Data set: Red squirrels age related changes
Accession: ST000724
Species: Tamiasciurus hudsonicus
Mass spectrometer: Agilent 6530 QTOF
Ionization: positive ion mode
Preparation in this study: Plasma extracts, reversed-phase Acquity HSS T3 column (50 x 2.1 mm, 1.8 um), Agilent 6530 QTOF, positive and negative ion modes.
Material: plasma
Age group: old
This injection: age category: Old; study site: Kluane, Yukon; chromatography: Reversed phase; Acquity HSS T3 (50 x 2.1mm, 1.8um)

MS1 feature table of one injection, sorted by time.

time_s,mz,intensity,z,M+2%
1046,351.216,3.8e3,-,-
1046,521.272,3.3e3,-,-
1048,369.206,7.4e3,-,-
1048,96.962,3.6e3,-,-
1048,329.211,3.5e3,-,-
1048,283.175,9.0e3,1,-
1049,230.248,6.3e3,-,-
1050,134.566,1.2e4,-,-
1050,273.102,1.8e4,1,-
1050,208.124,5.2e3,2,-
1050,315.117,4.3e3,-,-
1050,373.201,3.8e3,-,-
1050,228.636,3.7e3,-,-
1050,287.120,2.9e3,-,-
1051,268.124,6.6e3,-,-
1051,155.079,6.0e3,2,-
1051,284.096,3.5e3,-,-
1051,140.994,3.1e3,-,-
1051,265.144,2.9e3,-,-
1052,231.613,4.2e3,-,-
1052,341.228,3.7e3,1,-
1052,415.234,4.3e3,-,-
1052,309.201,4.1e3,-,-
1053,321.243,1.1e4,1,-
1053,158.055,1.1e4,-,-
1053,303.232,7.2e3,-,-
1053,217.085,4.6e3,-,-
1053,677.280,3.3e3,1,20
1053,149.059,8.9e3,1,-
1053,234.589,4.0e3,-,-
1054,279.056,4.4e3,-,-
1054,193.124,3.1e3,-,-
1054,357.205,3.8e3,1,-
1054,139.966,3.0e3,-,-
1055,277.182,4.9e3,1,-
1056,227.166,2.8e3,-,-
1057,290.269,1.4e4,1,-
1057,375.248,3.2e3,-,-
1058,274.274,3.4e3,-,-
1058,327.188,8.1e3,1,-
1058,390.285,4.9e3,-,-
1059,289.238,1.1e4,-,-
1059,343.161,3.7e3,-,-
1060,839.644,2.9e3,-,-
1060,839.842,2.7e3,-,-
1060,334.295,4.6e3,-,-
1060,409.166,3.4e3,-,-
1060,439.212,3.1e3,1,-
1061,399.219,3.1e3,-,-
1061,373.206,3.0e3,-,-
1062,251.164,2.8e3,-,-
1062,283.190,4.0e3,-,-
1062,361.234,2.8e3,-,-
1063,283.188,3.8e3,-,-
1063,172.170,9.1e3,1,-
1063,535.250,7.2e3,1,-
1063,549.267,5.7e3,-,-
1063,495.260,4.2e3,1,-
1063,303.232,3.2e3,-,-
1063,477.249,3.2e3,1,-
1063,389.199,3.2e3,-,-
1063,263.163,2.8e3,-,-
1064,606.385,1.6e4,1,9
1064,307.189,1.4e4,1,-
1064,437.196,3.5e3,1,-
1065,249.183,4.0e3,1,-
1065,519.258,1.3e4,1,-
1066,369.206,4.1e3,-,-
1066,329.213,4.2e3,-,-
1067,300.201,5.0e3,-,-
1067,295.190,1.5e4,1,-
1067,301.284,4.7e3,1,-
1068,273.206,5.8e3,1,-
1068,355.189,4.4e3,-,-
1069,158.999,1.1e4,-,-
1069,315.198,4.6e3,1,-
1070,335.222,3.9e3,-,-
1070,375.215,3.0e3,1,-
1070,344.280,1.5e4,1,-
1070,113.964,4.1e3,-,-
1070,186.985,2.9e3,-,-
1071,289.142,4.0e3,-,-
1071,622.338,3.3e3,1,-
1071,351.252,1.2e4,1,-
1071,549.268,9.5e3,1,-
1071,317.204,7.0e3,-,-
1071,527.286,3.6e3,1,-
1072,430.317,3.1e3,-,-
1073,230.249,1.2e4,1,-
1073,357.205,8.5e3,-,-
1073,353.231,5.6e3,-,-
1074,410.292,1.0e4,1,-
1074,389.208,3.2e3,-,-
1075,171.139,5.1e3,-,-
1075,275.164,4.0e3,1,-
1075,479.266,3.5e3,1,27
1075,373.201,2.9e3,1,-
1076,223.132,1.5e4,1,-
1076,461.255,6.4e3,1,-
1076,153.128,3.5e3,-,-
